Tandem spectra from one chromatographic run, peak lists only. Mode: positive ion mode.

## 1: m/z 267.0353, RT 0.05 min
73.047 / 100, 91.058 / 89, 211.027 / 6
225.042 / 7, 227.022 / 9, 229.001 / 33
251.004 / 8, 252.983 / 25, 265.019 / 23
267.035 / 19

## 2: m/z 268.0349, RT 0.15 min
73.047 / 100, 74.047 / 24, 74.051 / 15
91.058 / 81, 92.058 / 19, 229.001 / 15
230.001 / 29, 253.984 / 30, 266.020 / 31
268.036 / 22

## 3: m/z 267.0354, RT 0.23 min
73.047 / 100, 91.058 / 94, 211.027 / 6
225.043 / 6, 227.022 / 11, 229.001 / 38
251.005 / 8, 252.983 / 27, 265.020 / 22
267.035 / 19

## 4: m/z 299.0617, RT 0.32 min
65.070 / 4, 73.047 / 5, 91.058 / 5
281.052 / 6, 283.031 / 17, 299.062 / 100

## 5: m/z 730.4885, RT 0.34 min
74.097 / 100, 147.186 / 14, 183.162 / 85
185.159 / 16, 292.227 / 6

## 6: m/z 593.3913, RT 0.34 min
74.097 / 100, 147.186 / 12, 183.162 / 48
185.160 / 9, 224.136 / 5

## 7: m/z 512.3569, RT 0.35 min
74.097 / 100, 147.186 / 9, 183.162 / 28
185.160 / 8, 218.121 / 20, 233.957 / 4

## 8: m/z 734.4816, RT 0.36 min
65.971 / 5, 74.097 / 100, 147.185 / 11
183.162 / 50, 184.167 / 6, 185.159 / 51
224.129 / 7, 373.410 / 6

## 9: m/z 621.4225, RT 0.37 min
74.097 / 100, 147.186 / 10, 183.162 / 56
185.159 / 14

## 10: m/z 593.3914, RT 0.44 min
73.047 / 8, 74.097 / 100, 91.058 / 9
115.131 / 5, 147.186 / 12, 183.162 / 67
185.160 / 12, 217.257 / 25, 251.180 / 5
303.332 / 12

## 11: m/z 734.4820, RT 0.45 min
57.071 / 6, 74.097 / 100, 147.185 / 13
183.162 / 46, 185.159 / 43, 217.990 / 36
303.320 / 8, 520.871 / 6, 569.472 / 7
633.796 / 8

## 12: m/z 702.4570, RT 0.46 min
74.097 / 100, 147.185 / 8, 183.162 / 90
185.159 / 21, 205.093 / 4, 292.227 / 6

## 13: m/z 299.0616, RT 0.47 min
138.851 / 5, 224.152 / 12, 283.031 / 18
299.061 / 100

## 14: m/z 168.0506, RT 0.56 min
128.020 / 8, 140.056 / 12, 158.066 / 100
162.994 / 5

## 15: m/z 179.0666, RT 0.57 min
82.014 / 13, 86.993 / 18, 100.025 / 31
105.004 / 17, 110.009 / 16, 118.035 / 13
128.019 / 100, 133.035 / 23, 146.030 / 31
156.051 / 29

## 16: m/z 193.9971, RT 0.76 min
82.014 / 33, 91.024 / 6, 100.025 / 100
118.035 / 44, 170.981 / 6, 179.981 / 47
188.992 / 10

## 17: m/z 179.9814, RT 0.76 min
82.014 / 36, 100.025 / 100, 118.035 / 43
123.040 / 5, 174.976 / 5, 179.981 / 31

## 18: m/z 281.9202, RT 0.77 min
64.016 / 100, 201.930 / 8, 224.147 / 5

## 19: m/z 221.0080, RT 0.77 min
73.047 / 8, 82.014 / 23, 84.960 / 5
91.058 / 9, 100.025 / 50, 118.035 / 21
179.981 / 57, 197.992 / 100, 202.997 / 7
221.008 / 6

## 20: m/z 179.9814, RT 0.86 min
82.014 / 36, 100.025 / 100, 118.035 / 44
123.040 / 5, 162.091 / 4, 174.976 / 5
179.981 / 32

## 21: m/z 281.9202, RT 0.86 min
59.903 / 6, 64.016 / 100, 96.080 / 6
138.128 / 8, 178.087 / 7, 221.278 / 6
236.129 / 7, 264.084 / 6, 264.123 / 8
264.159 / 12

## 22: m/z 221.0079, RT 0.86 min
73.047 / 15, 82.014 / 20, 91.058 / 16
100.025 / 52, 118.035 / 22, 179.981 / 59
197.992 / 100, 202.997 / 7, 203.119 / 6
221.008 / 5

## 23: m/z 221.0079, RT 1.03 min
73.048 / 19, 82.014 / 26, 91.058 / 30
100.025 / 50, 118.035 / 20, 179.981 / 63
197.992 / 100, 202.997 / 8, 203.082 / 45
203.118 / 16

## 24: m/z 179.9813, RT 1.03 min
82.014 / 34, 100.025 / 100, 118.035 / 42
123.040 / 5, 134.096 / 4, 162.091 / 7
174.974 / 5, 179.981 / 32

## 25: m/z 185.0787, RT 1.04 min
69.034 / 3, 97.065 / 4, 111.055 / 3
137.997 / 4, 140.070 / 4, 157.101 / 3
167.083 / 5, 175.045 / 5, 179.950 / 5
185.078 / 100

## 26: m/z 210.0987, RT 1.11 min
126.066 / 7, 144.961 / 3, 154.061 / 4
164.071 / 5, 182.081 / 4, 192.102 / 11
192.138 / 5, 195.074 / 27, 204.928 / 4
210.098 / 100

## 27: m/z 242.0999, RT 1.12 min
60.057 / 6, 154.085 / 6, 182.118 / 9
218.954 / 22, 218.984 / 20, 224.165 / 7
239.156 / 6, 242.099 / 100

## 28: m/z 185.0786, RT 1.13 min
67.055 / 9, 69.071 / 9, 74.097 / 12
93.070 / 8, 99.044 / 22, 131.055 / 11
149.066 / 8, 167.082 / 8, 175.046 / 13
185.079 / 100

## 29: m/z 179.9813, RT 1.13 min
82.014 / 34, 100.025 / 100, 118.035 / 46
131.055 / 6, 148.075 / 9, 149.066 / 5
162.127 / 6, 174.976 / 5, 175.045 / 5
179.981 / 33

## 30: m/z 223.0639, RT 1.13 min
164.921 / 64, 177.104 / 52, 178.087 / 22
179.082 / 30, 181.978 / 16, 199.989 / 47
205.062 / 23, 205.098 / 100, 209.011 / 26
223.068 / 46

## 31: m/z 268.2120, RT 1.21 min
57.071 / 5, 74.097 / 100, 194.117 / 8
204.101 / 6, 208.134 / 4, 222.149 / 6
223.108 / 6, 232.097 / 5, 250.108 / 21
250.144 / 8

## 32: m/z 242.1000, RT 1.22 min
140.071 / 13, 143.926 / 5, 182.117 / 9
190.985 / 6, 218.939 / 14, 218.983 / 14
224.056 / 9, 224.105 / 7, 224.164 / 10
242.099 / 100

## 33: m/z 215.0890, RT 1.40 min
74.097 / 11, 96.081 / 6, 103.057 / 4
111.044 / 6, 131.086 / 5, 143.085 / 6
151.074 / 4, 170.097 / 8, 197.165 / 7
215.089 / 100

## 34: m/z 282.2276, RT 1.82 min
57.071 / 8, 74.097 / 100, 190.087 / 7
194.081 / 5, 218.081 / 8, 222.077 / 5
236.092 / 9, 264.088 / 8, 264.124 / 13
264.161 / 6

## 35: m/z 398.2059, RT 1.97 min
74.097 / 25, 190.049 / 7, 208.059 / 28
267.155 / 30, 285.122 / 21, 285.166 / 42
303.132 / 100, 326.150 / 8

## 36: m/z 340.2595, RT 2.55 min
69.071 / 20, 74.097 / 100, 96.081 / 82
113.108 / 34, 114.092 / 99, 209.165 / 86
227.175 / 47, 322.128 / 10, 322.249 / 49
340.258 / 91

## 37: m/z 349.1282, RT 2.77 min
74.097 / 74, 159.080 / 57, 185.096 / 55
201.091 / 53, 215.107 / 63, 243.102 / 56
257.117 / 55, 285.114 / 64, 303.126 / 77
331.125 / 100

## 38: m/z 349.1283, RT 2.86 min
74.097 / 50, 143.085 / 48, 201.091 / 57
213.091 / 62, 215.106 / 67, 229.086 / 51
243.102 / 69, 285.113 / 71, 303.127 / 73
331.125 / 100

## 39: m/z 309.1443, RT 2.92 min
159.080 / 26, 173.096 / 27, 175.076 / 31
175.112 / 29, 189.091 / 27, 203.070 / 32
217.085 / 31, 263.139 / 40, 291.132 / 50
309.144 / 100

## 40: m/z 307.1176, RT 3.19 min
159.081 / 52, 173.096 / 75, 187.112 / 55
201.090 / 73, 215.106 / 100, 217.824 / 53
219.101 / 49, 243.102 / 65, 261.117 / 94
289.112 / 67

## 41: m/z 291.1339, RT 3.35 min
114.092 / 24, 124.076 / 100, 185.096 / 12
199.111 / 13, 203.105 / 12, 227.107 / 13
245.129 / 93, 246.113 / 13, 273.119 / 13
291.133 / 81

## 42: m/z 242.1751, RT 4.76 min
69.071 / 26, 96.081 / 4, 97.065 / 5
114.092 / 100, 129.091 / 16, 146.118 / 22
242.174 / 67

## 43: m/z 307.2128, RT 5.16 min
127.099 / 10, 154.110 / 12, 173.096 / 10
195.150 / 10, 201.092 / 10, 215.107 / 11
216.918 / 16, 261.149 / 10, 289.145 / 10
307.212 / 100

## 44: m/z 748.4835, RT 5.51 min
74.097 / 13, 91.051 / 7, 150.824 / 6
189.031 / 5, 204.770 / 6, 220.207 / 19
634.624 / 7, 643.620 / 7, 748.483 / 100

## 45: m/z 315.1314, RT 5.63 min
114.091 / 8, 135.053 / 100, 193.095 / 27
197.132 / 7, 209.132 / 7, 255.137 / 8
269.115 / 8, 269.152 / 13, 297.148 / 7
315.128 / 65

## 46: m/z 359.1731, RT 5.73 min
114.092 / 100, 118.042 / 23, 144.021 / 11
183.117 / 4, 199.112 / 4, 214.099 / 78
253.122 / 4, 267.138 / 5, 295.131 / 5
313.143 / 5

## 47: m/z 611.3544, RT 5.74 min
63.929 / 6, 74.097 / 15, 114.092 / 23
228.160 / 6, 249.770 / 4, 434.261 / 6
457.315 / 18, 547.346 / 17, 575.377 / 100
611.354 / 67

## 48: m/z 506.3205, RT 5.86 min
57.071 / 7, 74.097 / 63, 114.092 / 3
224.243 / 5, 474.293 / 36, 506.320 / 100

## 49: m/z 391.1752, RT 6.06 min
74.097 / 32, 114.092 / 30, 157.102 / 15
211.113 / 14, 227.106 / 14, 253.123 / 14
285.150 / 20, 299.165 / 14, 373.164 / 18
391.180 / 100

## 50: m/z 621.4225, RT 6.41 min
51.907 / 5, 74.097 / 100, 147.186 / 11
183.163 / 52, 185.159 / 16, 464.847 / 4

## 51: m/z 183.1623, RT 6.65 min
57.071 / 8, 72.938 / 7, 74.097 / 100
113.964 / 14, 131.974 / 6, 155.086 / 4
159.970 / 4, 168.094 / 5

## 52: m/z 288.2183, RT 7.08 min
58.066 / 40, 69.070 / 32, 74.097 / 34
94.118 / 39, 114.092 / 100, 152.118 / 34
208.822 / 31, 222.124 / 35, 244.180 / 71

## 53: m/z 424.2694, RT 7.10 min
57.071 / 11, 74.097 / 100

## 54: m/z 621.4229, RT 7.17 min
74.097 / 100, 147.186 / 8, 183.162 / 45
185.159 / 13

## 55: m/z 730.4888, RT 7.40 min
74.097 / 100, 147.186 / 11, 183.162 / 85
185.159 / 15, 217.248 / 13

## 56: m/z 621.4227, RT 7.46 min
74.097 / 100, 147.186 / 11, 183.162 / 42
185.160 / 11, 218.883 / 6

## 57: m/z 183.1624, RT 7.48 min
57.071 / 8, 72.938 / 9, 74.097 / 100
113.964 / 17, 131.974 / 8, 155.086 / 5
159.969 / 6

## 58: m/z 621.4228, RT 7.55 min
74.097 / 100, 147.185 / 9, 183.162 / 59
185.160 / 13

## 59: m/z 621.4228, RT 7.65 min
74.097 / 100, 147.186 / 13, 183.163 / 65
185.160 / 18, 219.096 / 10

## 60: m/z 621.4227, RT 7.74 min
74.097 / 100, 147.186 / 10, 183.162 / 51
185.159 / 12, 217.888 / 5

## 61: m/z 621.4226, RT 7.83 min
74.097 / 100, 147.186 / 9, 183.162 / 59
185.159 / 13, 217.853 / 10

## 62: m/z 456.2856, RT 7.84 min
74.097 / 48, 181.065 / 100, 238.123 / 26
266.117 / 34

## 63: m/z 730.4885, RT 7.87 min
74.097 / 100, 147.185 / 14, 183.162 / 78
185.160 / 14, 217.926 / 16, 217.953 / 5
303.322 / 6

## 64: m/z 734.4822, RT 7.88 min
74.097 / 100, 114.092 / 6, 147.186 / 16
179.795 / 7, 183.162 / 67, 184.164 / 5
185.159 / 58, 303.332 / 10, 371.021 / 5
569.615 / 6

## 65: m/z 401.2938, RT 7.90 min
74.097 / 100, 183.163 / 10, 218.180 / 6

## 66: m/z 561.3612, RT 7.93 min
74.097 / 23, 119.085 / 3, 169.211 / 2
217.754 / 14, 303.321 / 4, 346.065 / 3
561.358 / 100

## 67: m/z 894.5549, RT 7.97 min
74.097 / 73, 89.947 / 5, 147.186 / 18
177.854 / 6, 183.162 / 100, 185.159 / 26
207.996 / 6, 303.315 / 11, 401.293 / 16
403.290 / 12

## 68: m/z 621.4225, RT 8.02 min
74.097 / 100, 147.185 / 10, 183.162 / 53
185.159 / 12

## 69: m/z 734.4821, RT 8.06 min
74.097 / 100, 147.186 / 15, 183.162 / 42
185.159 / 44

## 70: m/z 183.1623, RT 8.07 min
57.071 / 14, 72.938 / 5, 74.097 / 100
85.065 / 4, 113.964 / 14, 131.974 / 7

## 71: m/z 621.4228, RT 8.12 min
74.097 / 100, 147.186 / 14, 183.162 / 59
185.159 / 15

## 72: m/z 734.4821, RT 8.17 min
74.097 / 100, 147.185 / 15, 183.162 / 48
184.167 / 4, 185.159 / 42, 218.878 / 12

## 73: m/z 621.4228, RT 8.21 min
74.097 / 100, 147.186 / 9, 183.163 / 51
185.159 / 12, 218.191 / 5, 621.419 / 21

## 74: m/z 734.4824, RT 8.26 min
74.097 / 100, 147.186 / 13, 183.162 / 33
185.159 / 34, 218.098 / 9, 218.122 / 6
344.949 / 4

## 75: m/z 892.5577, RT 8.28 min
74.097 / 64, 147.186 / 17, 183.162 / 100
185.159 / 12, 292.229 / 9, 303.335 / 9
401.295 / 7, 403.286 / 7, 526.042 / 6
740.253 / 6

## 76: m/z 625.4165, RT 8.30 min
74.097 / 100, 183.162 / 14, 185.159 / 30
248.719 / 4, 337.337 / 5

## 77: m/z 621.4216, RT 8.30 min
74.097 / 100, 147.186 / 9, 183.162 / 44
185.159 / 11, 218.818 / 4, 621.419 / 81

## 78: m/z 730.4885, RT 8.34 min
74.097 / 100, 147.186 / 14, 183.162 / 72
185.160 / 14

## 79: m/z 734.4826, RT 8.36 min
74.097 / 100, 103.099 / 5, 147.185 / 11
183.162 / 44, 185.159 / 35, 224.233 / 5

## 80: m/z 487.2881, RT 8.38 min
62.826 / 7, 74.097 / 41, 83.714 / 5
84.155 / 6, 89.557 / 5, 89.754 / 5
162.274 / 6, 219.598 / 20, 293.195 / 6
487.289 / 100

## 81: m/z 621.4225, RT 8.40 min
74.097 / 100, 147.185 / 9, 183.162 / 44
185.159 / 9, 621.418 / 27

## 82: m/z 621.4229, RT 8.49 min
74.097 / 100, 147.185 / 11, 183.162 / 53
185.160 / 14, 621.414 / 6

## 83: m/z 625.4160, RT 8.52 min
57.071 / 6, 74.097 / 100, 75.101 / 7
78.101 / 5, 90.002 / 5, 147.186 / 7
183.162 / 22, 185.160 / 32, 204.049 / 6
341.213 / 6

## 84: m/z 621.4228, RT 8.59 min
74.097 / 100, 147.186 / 11, 183.162 / 69
185.160 / 17, 217.982 / 7, 621.422 / 7

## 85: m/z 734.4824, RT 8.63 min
74.097 / 100, 118.998 / 4, 147.186 / 12
171.138 / 4, 183.163 / 50, 185.159 / 47
294.223 / 7, 397.004 / 4

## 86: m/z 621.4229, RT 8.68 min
74.097 / 100, 147.186 / 8, 183.162 / 47
185.159 / 13

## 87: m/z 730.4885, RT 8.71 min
74.097 / 100, 147.186 / 16, 183.162 / 95
185.159 / 18

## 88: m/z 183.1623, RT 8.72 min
57.071 / 12, 72.938 / 6, 74.097 / 100
113.964 / 19, 131.974 / 9, 155.974 / 5
159.969 / 5

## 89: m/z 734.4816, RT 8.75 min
74.097 / 100, 147.185 / 14, 183.162 / 50
185.159 / 53

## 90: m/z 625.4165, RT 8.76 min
74.097 / 100, 127.933 / 5, 147.186 / 6
183.163 / 20, 185.160 / 29, 285.200 / 5
303.342 / 7, 567.422 / 5

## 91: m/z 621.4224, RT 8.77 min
74.097 / 100, 147.186 / 10, 183.162 / 69
185.159 / 13

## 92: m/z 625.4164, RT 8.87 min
74.097 / 100, 75.100 / 6, 120.902 / 5
165.073 / 4, 183.162 / 17, 185.160 / 29
185.175 / 5, 457.268 / 6

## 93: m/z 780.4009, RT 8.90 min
57.071 / 12, 71.931 / 6, 74.097 / 100
183.999 / 7, 219.034 / 22, 493.067 / 6
525.693 / 7, 543.019 / 6

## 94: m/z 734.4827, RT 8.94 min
74.097 / 100, 147.186 / 9, 183.163 / 31
185.159 / 32, 224.212 / 5

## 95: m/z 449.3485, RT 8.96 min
57.071 / 13, 74.097 / 100, 302.187 / 8
376.259 / 94

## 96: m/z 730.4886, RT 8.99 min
74.097 / 100, 147.186 / 16, 183.162 / 65
185.159 / 10, 292.227 / 5, 303.331 / 5

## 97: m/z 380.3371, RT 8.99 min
57.070 / 7, 74.097 / 100, 216.769 / 39
303.338 / 11

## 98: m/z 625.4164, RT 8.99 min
74.097 / 100, 75.101 / 5, 147.185 / 8
183.163 / 24, 185.160 / 41, 202.903 / 4
218.031 / 20, 303.325 / 10

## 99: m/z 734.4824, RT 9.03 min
74.097 / 100, 75.100 / 5, 147.185 / 13
183.162 / 43, 185.159 / 49, 219.090 / 10

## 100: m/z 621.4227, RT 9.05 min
74.097 / 100, 147.186 / 11, 183.162 / 62
185.159 / 14, 218.169 / 8

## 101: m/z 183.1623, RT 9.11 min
57.071 / 11, 72.938 / 5, 74.097 / 100
105.034 / 40, 113.964 / 13, 131.974 / 6
159.969 / 4

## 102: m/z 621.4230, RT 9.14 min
74.097 / 100, 147.185 / 11, 183.162 / 49
185.159 / 11, 217.806 / 7

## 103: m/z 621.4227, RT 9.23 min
74.097 / 100, 147.186 / 11, 183.162 / 57
185.159 / 15

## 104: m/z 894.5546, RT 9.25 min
74.097 / 79, 79.108 / 6, 86.900 / 6
105.889 / 6, 147.186 / 16, 183.162 / 100
185.159 / 30, 292.227 / 7, 401.294 / 13
403.289 / 11

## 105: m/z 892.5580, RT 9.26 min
74.097 / 53, 134.094 / 6, 183.162 / 100
185.160 / 12, 292.228 / 16, 401.292 / 31
403.292 / 19, 488.900 / 7, 542.753 / 7
695.166 / 6

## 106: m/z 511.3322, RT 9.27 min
74.097 / 11, 75.101 / 1, 203.143 / 4
219.174 / 24, 249.139 / 7, 250.110 / 2
264.163 / 11, 292.157 / 21, 293.164 / 3
511.332 / 100

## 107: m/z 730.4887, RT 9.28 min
74.097 / 100, 147.185 / 8, 183.162 / 58
185.159 / 11, 219.115 / 6

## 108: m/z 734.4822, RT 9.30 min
74.097 / 100, 147.186 / 13, 183.162 / 44
184.167 / 4, 185.159 / 44, 218.752 / 6
294.226 / 5

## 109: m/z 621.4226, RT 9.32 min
74.097 / 100, 147.185 / 11, 183.162 / 48
185.159 / 10

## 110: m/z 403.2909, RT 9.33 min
74.097 / 100, 183.162 / 10, 216.983 / 11
284.267 / 14, 343.132 / 4, 375.169 / 12

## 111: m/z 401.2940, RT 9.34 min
74.097 / 100, 80.949 / 5, 147.186 / 5
183.163 / 15, 343.131 / 16, 401.288 / 6

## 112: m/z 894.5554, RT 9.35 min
74.097 / 83, 147.186 / 16, 183.162 / 100
184.163 / 5, 185.160 / 33, 224.209 / 6
401.293 / 14, 403.293 / 12, 670.079 / 5

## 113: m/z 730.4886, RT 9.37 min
74.097 / 100, 147.186 / 12, 183.162 / 72
185.159 / 13, 292.227 / 4

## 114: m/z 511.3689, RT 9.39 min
74.097 / 30, 75.101 / 6, 203.143 / 8
213.139 / 51, 219.174 / 100, 219.197 / 7
221.144 / 8, 293.201 / 21, 431.303 / 22
511.372 / 26

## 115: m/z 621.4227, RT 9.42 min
74.097 / 100, 147.186 / 12, 183.162 / 59
185.159 / 15

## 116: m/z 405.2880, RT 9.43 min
74.097 / 100, 75.100 / 6, 175.819 / 4
183.161 / 5, 185.161 / 5, 216.765 / 36
303.326 / 9, 377.169 / 13, 386.934 / 4
386.990 / 4

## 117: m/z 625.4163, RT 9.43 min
74.097 / 100, 93.071 / 6, 147.186 / 11
174.211 / 6, 183.162 / 27, 185.160 / 33
222.187 / 13

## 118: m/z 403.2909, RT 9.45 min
57.071 / 4, 74.097 / 100, 183.163 / 5
283.263 / 9, 284.266 / 39, 343.131 / 5
375.169 / 21, 398.183 / 5

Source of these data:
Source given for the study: environmental samples
Instrument: Q Exactive HF
Preparation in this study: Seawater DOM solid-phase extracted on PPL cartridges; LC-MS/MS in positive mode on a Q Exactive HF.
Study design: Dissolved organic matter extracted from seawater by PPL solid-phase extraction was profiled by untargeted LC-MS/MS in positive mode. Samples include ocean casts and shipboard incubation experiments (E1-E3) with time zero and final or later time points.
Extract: PPL solid-phase extraction
Method: LC-MS/MS positive mode, Q Exactive HF
Material: seawater dissolved organic matter
Setting: ocean cast 43
Dataset: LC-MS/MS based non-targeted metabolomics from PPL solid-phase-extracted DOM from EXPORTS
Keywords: DOM, LC-MS/MS
